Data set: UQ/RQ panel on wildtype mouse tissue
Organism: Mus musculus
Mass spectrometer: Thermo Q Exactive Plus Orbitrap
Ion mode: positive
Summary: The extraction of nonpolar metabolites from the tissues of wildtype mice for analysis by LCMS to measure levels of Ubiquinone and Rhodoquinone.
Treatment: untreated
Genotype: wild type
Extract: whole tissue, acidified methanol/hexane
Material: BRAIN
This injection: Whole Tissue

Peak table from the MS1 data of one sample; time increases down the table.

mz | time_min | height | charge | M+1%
799.535 | 10.62 | 3.4e4 | - | -
907.518 | 10.62 | 2.7e4 | - | -
802.572 | 10.62 | 2.6e4 | - | -
813.522 | 10.63 | 8.2e4 | - | -
890.623 | 10.63 | 3.0e4 | - | -
724.630 | 10.63 | 2.7e4 | - | -
820.595 | 10.63 | 3.8e4 | - | -
760.808 | 10.63 | 6.0e4 | - | -
903.587 | 10.64 | 4.0e4 | - | -
799.546 | 10.64 | 3.1e4 | - | -
883.520 | 10.64 | 4.9e4 | - | -
820.582 | 10.64 | 2.7e4 | - | -
842.582 | 10.64 | 6.3e4 | - | -
861.503 | 10.64 | 4.3e4 | - | -
862.530 | 10.64 | 3.7e4 | - | -
822.574 | 10.64 | 2.9e4 | - | -
800.543 | 10.65 | 2.8e4 | - | -
685.392 | 10.65 | 2.8e4 | - | -
903.564 | 10.65 | 2.8e4 | - | -
861.514 | 10.65 | 4.6e4 | - | -
828.543 | 10.66 | 3.7e4 | - | -
760.808 | 10.67 | 6.4e4 | - | -
800.532 | 10.67 | 3.7e4 | - | -
820.597 | 10.67 | 3.6e4 | - | -
918.532 | 10.67 | 2.6e4 | - | -
830.582 | 10.67 | 4.7e4 | - | -
803.447 | 10.67 | 2.4e4 | - | -
890.462 | 10.68 | 3.9e4 | - | -
818.576 | 10.68 | 5.1e4 | - | -
830.561 | 10.68 | 4.1e4 | - | -
802.569 | 10.68 | 2.7e4 | - | -
817.559 | 10.68 | 3.8e4 | - | -
862.514 | 10.68 | 2.9e4 | - | -
852.503 | 10.68 | 2.5e4 | - | -
721.580 | 10.69 | 2.8e4 | - | -
900.545 | 10.69 | 2.4e4 | - | -
795.562 | 10.70 | 3.1e4 | - | -
903.564 | 10.70 | 3.1e4 | - | -
801.543 | 10.70 | 2.8e4 | - | -
845.535 | 10.70 | 2.4e4 | - | -
816.539 | 10.70 | 4.6e4 | - | -
802.430 | 10.70 | 3.2e4 | - | -
879.567 | 10.71 | 2.8e4 | - | -
844.549 | 10.71 | 4.3e4 | - | -
890.449 | 10.72 | 4.0e4 | - | -
816.542 | 10.72 | 4.5e4 | - | -
889.561 | 10.72 | 2.7e4 | - | -
877.552 | 10.72 | 3.6e4 | - | -
819.584 | 10.73 | 2.8e4 | - | -
783.036 | 10.74 | 2.4e4 | - | -
891.468 | 10.74 | 3.1e4 | - | -
851.482 | 10.74 | 2.6e4 | - | -
760.808 | 10.74 | 6.6e4 | - | -
721.590 | 10.74 | 3.5e4 | - | -
802.427 | 10.74 | 3.4e4 | - | -
902.564 | 10.75 | 4.7e4 | - | -
877.566 | 10.75 | 4.3e4 | - | -
890.460 | 10.75 | 4.8e4 | - | -
724.629 | 10.75 | 3.7e4 | - | -
803.448 | 10.75 | 2.6e4 | - | -
820.586 | 10.75 | 3.3e4 | - | -
708.510 | 10.75 | 2.6e4 | - | -
850.481 | 10.76 | 4.2e4 | - | -
903.589 | 10.76 | 3.9e4 | - | -
800.530 | 10.76 | 3.7e4 | - | -
830.559 | 10.76 | 3.2e4 | - | -
877.552 | 10.76 | 2.8e4 | - | -
861.506 | 10.77 | 4.8e4 | - | -
818.578 | 10.77 | 4.3e4 | - | -
724.629 | 10.77 | 3.8e4 | - | -
721.580 | 10.77 | 3.0e4 | - | -
750.823 | 10.77 | 2.5e4 | - | -
818.601 | 10.78 | 4.7e4 | - | -
844.548 | 10.78 | 3.6e4 | - | -
829.536 | 10.78 | 3.0e4 | - | -
744.576 | 10.78 | 6.5e4 | - | -
903.565 | 10.78 | 3.0e4 | - | -
889.561 | 10.78 | 2.7e4 | - | -
817.560 | 10.78 | 3.6e4 | - | -
848.447 | 10.78 | 3.0e4 | - | -
831.567 | 10.78 | 2.8e4 | - | -
856.504 | 10.79 | 4.5e4 | 1 | 43
820.588 | 10.79 | 4.3e4 | - | -
909.544 | 10.79 | 4.1e4 | - | -
800.522 | 10.79 | 3.4e4 | - | -
795.558 | 10.79 | 2.7e4 | - | -
848.463 | 10.80 | 2.6e4 | - | -
816.552 | 10.80 | 4.6e4 | - | -
718.544 | 10.81 | 6.0e4 | - | -
724.630 | 10.81 | 3.3e4 | 1 | 62
850.479 | 10.81 | 3.3e4 | - | -
800.529 | 10.81 | 3.2e4 | - | -
734.670 | 10.82 | 5.5e4 | 1 | 48
830.581 | 10.82 | 4.6e4 | - | -
802.448 | 10.82 | 2.7e4 | - | -
815.680 | 10.82 | 9.3e4 | - | -
800.532 | 10.82 | 4.8e4 | - | -
799.537 | 10.82 | 4.6e4 | - | -
820.598 | 10.83 | 4.0e4 | - | -
918.535 | 10.83 | 2.6e4 | 1 | 57
708.506 | 10.83 | 2.5e4 | - | -
907.519 | 10.84 | 3.0e4 | 1 | 71
782.020 | 10.84 | 2.5e4 | - | -
685.390 | 10.84 | 2.6e4 | - | -
816.545 | 10.84 | 4.6e4 | - | -
818.578 | 10.84 | 4.6e4 | - | -
745.577 | 10.84 | 3.7e4 | - | -
892.478 | 10.84 | 2.5e4 | - | -
877.559 | 10.85 | 3.4e4 | - | -
803.454 | 10.85 | 2.5e4 | - | -
850.450 | 10.85 | 4.8e4 | - | -
813.527 | 10.85 | 8.2e4 | - | -
889.557 | 10.85 | 3.1e4 | - | -
844.540 | 10.85 | 3.1e4 | - | -
902.562 | 10.86 | 5.4e4 | - | -
883.521 | 10.86 | 4.7e4 | - | -
724.629 | 10.87 | 3.8e4 | - | -
761.301 | 10.87 | 3.2e4 | - | -
802.570 | 10.87 | 3.1e4 | - | -
819.596 | 10.87 | 3.0e4 | - | -
735.673 | 10.87 | 2.8e4 | - | -
852.482 | 10.87 | 2.6e4 | 1 | 77
783.034 | 10.87 | 2.4e4 | - | -
902.589 | 10.87 | 6.7e4 | - | -
795.564 | 10.87 | 2.7e4 | - | -
734.300 | 10.88 | 2.4e4 | - | -
760.809 | 10.88 | 5.9e4 | - | -
850.476 | 10.88 | 4.2e4 | - | -
877.559 | 10.88 | 3.3e4 | - | -
822.577 | 10.88 | 2.5e4 | - | -
844.550 | 10.88 | 3.3e4 | - | -
894.464 | 10.88 | 2.9e4 | - | -
903.566 | 10.88 | 2.7e4 | - | -
893.464 | 10.88 | 3.0e4 | - | -
848.461 | 10.88 | 2.5e4 | 1 | 77
907.521 | 10.89 | 2.6e4 | - | -
816.551 | 10.89 | 5.2e4 | - | -
852.489 | 10.90 | 3.1e4 | - | -
864.488 | 10.90 | 2.7e4 | - | -
903.567 | 10.90 | 3.4e4 | - | -
848.441 | 10.91 | 3.4e4 | - | -
794.567 | 10.91 | 5.2e4 | - | -
718.548 | 10.91 | 5.2e4 | - | -
818.598 | 10.91 | 4.9e4 | - | -
879.587 | 10.91 | 4.4e4 | - | -
724.630 | 10.91 | 4.3e4 | - | -
866.463 | 10.91 | 2.7e4 | - | -
886.559 | 10.91 | 4.9e4 | - | -
830.459 | 10.91 | 3.4e4 | - | -
802.450 | 10.91 | 3.2e4 | - | -
824.458 | 10.92 | 3.0e4 | - | -
889.555 | 10.92 | 2.8e4 | - | -
815.679 | 10.92 | 8.8e4 | - | -
851.485 | 10.92 | 2.5e4 | - | -
760.808 | 10.92 | 5.5e4 | - | -
848.440 | 10.92 | 2.9e4 | - | -
830.439 | 10.93 | 4.8e4 | - | -
846.464 | 10.93 | 3.2e4 | - | -
685.391 | 10.93 | 3.1e4 | - | -
669.423 | 10.93 | 2.8e4 | - | -
641.367 | 10.93 | 2.5e4 | - | -
813.528 | 10.93 | 7.6e4 | - | -
805.448 | 10.93 | 3.6e4 | - | -
853.481 | 10.94 | 2.9e4 | - | -
804.426 | 10.94 | 7.8e4 | - | -
831.468 | 10.94 | 2.6e4 | - | -
819.584 | 10.94 | 2.4e4 | - | -
890.445 | 10.95 | 4.5e4 | - | -
850.473 | 10.95 | 4.2e4 | - | -
832.473 | 10.95 | 3.5e4 | - | -
877.548 | 10.95 | 2.6e4 | - | -
943.469 | 10.95 | 2.4e4 | - | -
846.463 | 10.96 | 4.4e4 | - | -
875.469 | 10.96 | 2.7e4 | - | -
849.468 | 10.96 | 2.4e4 | - | -
815.694 | 10.96 | 8.4e4 | - | -
848.449 | 10.96 | 4.6e4 | - | -
850.453 | 10.96 | 5.5e4 | - | -
823.462 | 10.96 | 2.5e4 | - | -
804.426 | 10.97 | 9.8e4 | - | -
760.809 | 10.97 | 4.8e4 | - | -
828.544 | 10.97 | 3.4e4 | - | -
895.465 | 10.97 | 2.9e4 | - | -
780.449 | 10.97 | 5.5e4 | - | -
852.475 | 10.97 | 5.0e4 | - | -
802.568 | 10.98 | 3.1e4 | 1 | 66
721.578 | 10.98 | 2.7e4 | - | -
915.448 | 10.98 | 2.4e4 | - | -
830.445 | 10.98 | 7.1e4 | - | -
804.567 | 10.98 | 6.9e4 | - | -
832.463 | 10.98 | 5.2e4 | 1 | 65
822.436 | 10.98 | 4.0e4 | - | -
944.481 | 10.98 | 2.8e4 | - | -
809.474 | 10.98 | 2.7e4 | - | -
795.546 | 10.98 | 2.6e4 | - | -
844.457 | 10.98 | 2.6e4 | - | -
892.455 | 10.98 | 8.9e4 | - | -
842.591 | 10.98 | 3.8e4 | - | -
854.462 | 10.98 | 4.4e4 | - | -
808.469 | 10.99 | 6.4e4 | - | -
760.296 | 10.99 | 4.7e4 | - | -
846.454 | 10.99 | 3.7e4 | - | -
886.548 | 10.99 | 3.4e4 | - | -
847.468 | 10.99 | 2.9e4 | - | -
825.465 | 10.99 | 2.5e4 | - | -
862.512 | 10.99 | 9.6e4 | - | -
883.526 | 11.00 | 4.2e4 | - | -
895.463 | 11.00 | 3.6e4 | 1 | 79
851.465 | 11.00 | 3.4e4 | - | -
842.435 | 11.00 | 2.5e4 | - | -
807.454 | 11.00 | 7.6e4 | - | -
831.452 | 11.00 | 5.6e4 | - | -
781.452 | 11.00 | 3.8e4 | - | -
855.465 | 11.00 | 3.2e4 | - | -
847.456 | 11.00 | 2.9e4 | - | -
893.456 | 11.01 | 7.7e4 | 1 | 80
805.431 | 11.01 | 7.4e4 | - | -
864.512 | 11.01 | 6.5e4 | 1 | 55
943.489 | 11.01 | 3.4e4 | - | -
828.555 | 11.01 | 2.9e4 | - | -
829.534 | 11.01 | 2.5e4 | - | -
813.545 | 11.01 | 8.7e4 | - | -
853.474 | 11.01 | 4.8e4 | - | -
856.484 | 11.01 | 4.3e4 | - | -
852.468 | 11.01 | 3.8e4 | - | -
801.548 | 11.01 | 3.5e4 | - | -
941.481 | 11.01 | 2.9e4 | 1 | 84
902.595 | 11.01 | 4.9e4 | - | -
852.483 | 11.01 | 4.3e4 | - | -
863.509 | 11.01 | 8.6e4 | - | -
889.573 | 11.01 | 3.3e4 | - | -
817.557 | 11.01 | 2.5e4 | - | -
868.438 | 11.01 | 2.5e4 | - | -
847.467 | 11.02 | 3.0e4 | - | -
944.484 | 11.02 | 2.8e4 | - | -
760.809 | 11.02 | 5.3e4 | - | -
842.566 | 11.02 | 3.6e4 | - | -
851.463 | 11.02 | 3.2e4 | - | -
855.481 | 11.02 | 2.6e4 | - | -
903.563 | 11.03 | 2.5e4 | - | -
802.563 | 11.03 | 2.6e4 | - | -
842.587 | 11.03 | 3.9e4 | - | -
846.464 | 11.03 | 3.0e4 | - | -
866.488 | 11.03 | 2.6e4 | - | -
931.496 | 11.03 | 2.5e4 | - | -
849.465 | 11.04 | 2.4e4 | - | -
760.296 | 11.04 | 4.4e4 | - | -
890.447 | 11.04 | 3.9e4 | - | -
828.545 | 11.04 | 3.8e4 | - | -
852.481 | 11.04 | 3.6e4 | - | -
718.542 | 11.04 | 4.4e4 | - | -
902.564 | 11.05 | 5.0e4 | - | -
820.604 | 11.05 | 3.2e4 | - | -
854.480 | 11.06 | 3.0e4 | - | -
789.023 | 11.06 | 2.4e4 | - | -
795.558 | 11.06 | 2.4e4 | - | -
846.465 | 11.06 | 2.5e4 | - | -
760.296 | 11.06 | 4.5e4 | - | -
890.468 | 11.07 | 3.3e4 | - | -
877.571 | 11.07 | 3.2e4 | - | -
789.032 | 11.07 | 2.8e4 | - | -
845.556 | 11.07 | 2.7e4 | - | -
854.463 | 11.08 | 3.4e4 | - | -
848.447 | 11.08 | 3.0e4 | - | -
889.575 | 11.08 | 3.2e4 | - | -
815.691 | 11.08 | 9.2e4 | - | -
851.480 | 11.08 | 3.0e4 | - | -
819.567 | 11.08 | 2.6e4 | - | -
750.824 | 11.08 | 3.8e4 | 1 | 41
862.521 | 11.08 | 4.7e4 | - | -
718.552 | 11.08 | 4.4e4 | - | -
818.586 | 11.09 | 5.7e4 | - | -
824.464 | 11.09 | 3.3e4 | - | -
805.450 | 11.09 | 3.0e4 | - | -
817.556 | 11.09 | 3.4e4 | - | -
856.482 | 11.09 | 3.3e4 | - | -
801.559 | 11.09 | 2.8e4 | - | -
844.554 | 11.09 | 5.6e4 | - | -
775.017 | 11.09 | 3.1e4 | - | -
908.523 | 11.10 | 2.4e4 | - | -
883.530 | 11.10 | 3.7e4 | - | -
848.465 | 11.10 | 2.6e4 | 1 | 75
877.551 | 11.10 | 3.3e4 | - | -
877.564 | 11.11 | 2.9e4 | - | -
819.565 | 11.11 | 2.7e4 | - | -
875.484 | 11.11 | 4.4e4 | - | -
816.560 | 11.11 | 3.9e4 | - | -
830.564 | 11.11 | 3.3e4 | - | -
829.538 | 11.11 | 2.7e4 | - | -
842.589 | 11.11 | 4.2e4 | - | -
856.487 | 11.11 | 4.1e4 | - | -
844.544 | 11.12 | 7.2e4 | - | -
718.560 | 11.12 | 4.4e4 | - | -
903.595 | 11.12 | 3.0e4 | - | -
774.042 | 11.12 | 2.5e4 | - | -
800.540 | 11.13 | 5.5e4 | - | -
760.298 | 11.13 | 5.2e4 | - | -
750.263 | 11.13 | 3.9e4 | - | -
852.472 | 11.13 | 3.3e4 | - | -
818.564 | 11.13 | 5.5e4 | - | -
891.455 | 11.13 | 3.0e4 | - | -
874.481 | 11.14 | 7.4e4 | - | -
801.550 | 11.14 | 2.8e4 | - | -
830.585 | 11.14 | 3.3e4 | - | -
889.558 | 11.14 | 2.9e4 | - | -
845.549 | 11.15 | 3.9e4 | - | -
925.506 | 11.15 | 2.8e4 | - | -
853.472 | 11.15 | 2.7e4 | - | -
760.875 | 11.15 | 5.1e4 | - | -
830.558 | 11.15 | 3.9e4 | - | -
795.564 | 11.15 | 3.5e4 | - | -
820.598 | 11.16 | 4.0e4 | - | -
866.484 | 11.16 | 2.4e4 | - | -
902.568 | 11.16 | 4.5e4 | - | -
802.567 | 11.16 | 2.9e4 | - | -
718.566 | 11.17 | 4.3e4 | - | -
834.484 | 11.17 | 4.2e4 | - | -
891.455 | 11.17 | 3.1e4 | - | -
744.562 | 11.17 | 7.4e4 | - | -
816.557 | 11.17 | 3.5e4 | - | -
803.568 | 11.17 | 2.6e4 | - | -
718.558 | 11.18 | 4.1e4 | - | -
910.538 | 11.18 | 2.9e4 | - | -
851.465 | 11.18 | 4.4e4 | 1 | 76
750.319 | 11.18 | 3.3e4 | - | -
800.530 | 11.18 | 4.3e4 | - | -
889.575 | 11.19 | 3.4e4 | - | -
877.569 | 11.19 | 3.0e4 | - | -
854.567 | 11.19 | 2.9e4 | - | -
877.555 | 11.20 | 3.9e4 | - | -
830.560 | 11.20 | 3.3e4 | - | -
845.561 | 11.20 | 3.2e4 | - | -
829.543 | 11.20 | 2.7e4 | - | -
816.547 | 11.21 | 3.8e4 | - | -
665.460 | 11.21 | 2.4e4 | - | -
802.576 | 11.21 | 3.4e4 | - | -
760.216 | 11.21 | 2.4e4 | - | -
721.581 | 11.21 | 3.0e4 | - | -
641.366 | 11.21 | 2.7e4 | - | -
804.442 | 11.21 | 2.7e4 | - | -
854.588 | 11.22 | 4.0e4 | - | -
819.579 | 11.22 | 3.2e4 | - | -
848.468 | 11.23 | 2.4e4 | - | -
818.586 | 11.23 | 6.4e4 | - | -
868.596 | 11.23 | 3.1e4 | - | -
824.466 | 11.23 | 2.8e4 | - | -
863.518 | 11.23 | 2.4e4 | - | -
819.598 | 11.24 | 3.3e4 | - | -
846.480 | 11.24 | 2.8e4 | - | -
813.546 | 11.25 | 9.6e4 | - | -
892.481 | 11.25 | 3.1e4 | - | -
845.552 | 11.25 | 2.9e4 | - | -
822.577 | 11.25 | 2.4e4 | - | -
854.565 | 11.25 | 3.8e4 | - | -
902.593 | 11.25 | 5.0e4 | - | -
892.465 | 11.25 | 3.7e4 | - | -
876.561 | 11.26 | 6.3e4 | - | -
750.766 | 11.26 | 3.1e4 | - | -
831.565 | 11.26 | 2.5e4 | - | -
724.629 | 11.26 | 2.5e4 | - | -
845.540 | 11.26 | 2.7e4 | - | -
818.578 | 11.27 | 7.2e4 | 1 | 46
820.591 | 11.27 | 4.8e4 | - | -
760.808 | 11.27 | 4.6e4 | - | -
821.580 | 11.27 | 2.4e4 | - | -
903.569 | 11.28 | 2.7e4 | - | -
852.477 | 11.28 | 3.6e4 | - | -
856.503 | 11.28 | 3.3e4 | - | -
891.455 | 11.28 | 3.4e4 | - | -
819.592 | 11.29 | 3.6e4 | - | -
800.540 | 11.29 | 3.4e4 | - | -
910.538 | 11.29 | 2.8e4 | - | -
851.462 | 11.29 | 4.0e4 | - | -
770.520 | 11.29 | 7.3e4 | - | -
818.581 | 11.29 | 7.0e4 | - | -
822.571 | 11.29 | 3.1e4 | - | -
845.534 | 11.31 | 2.6e4 | - | -
718.565 | 11.31 | 4.3e4 | - | -
831.527 | 11.31 | 2.6e4 | - | -
876.548 | 11.31 | 6.1e4 | - | -
856.495 | 11.31 | 3.4e4 | - | -
868.576 | 11.31 | 2.8e4 | - | -
815.689 | 11.32 | 8.8e4 | - | -
889.575 | 11.32 | 3.5e4 | - | -
800.531 | 11.32 | 3.0e4 | - | -
770.500 | 11.32 | 6.9e4 | - | -
815.536 | 11.33 | 6.5e4 | - | -
844.542 | 11.33 | 4.9e4 | 1 | 46
804.036 | 11.33 | 2.5e4 | - | -
902.562 | 11.33 | 4.5e4 | - | -
855.583 | 11.33 | 3.0e4 | - | -
900.543 | 11.33 | 2.7e4 | - | -
852.464 | 11.34 | 3.1e4 | - | -
902.594 | 11.34 | 4.4e4 | - | -
911.564 | 11.34 | 2.6e4 | - | -
734.670 | 11.35 | 4.6e4 | - | -
800.542 | 11.35 | 3.5e4 | - | -
853.482 | 11.35 | 2.4e4 | - | -
600.510 | 11.35 | 3.3e4 | - | -
820.594 | 11.36 | 4.8e4 | - | -
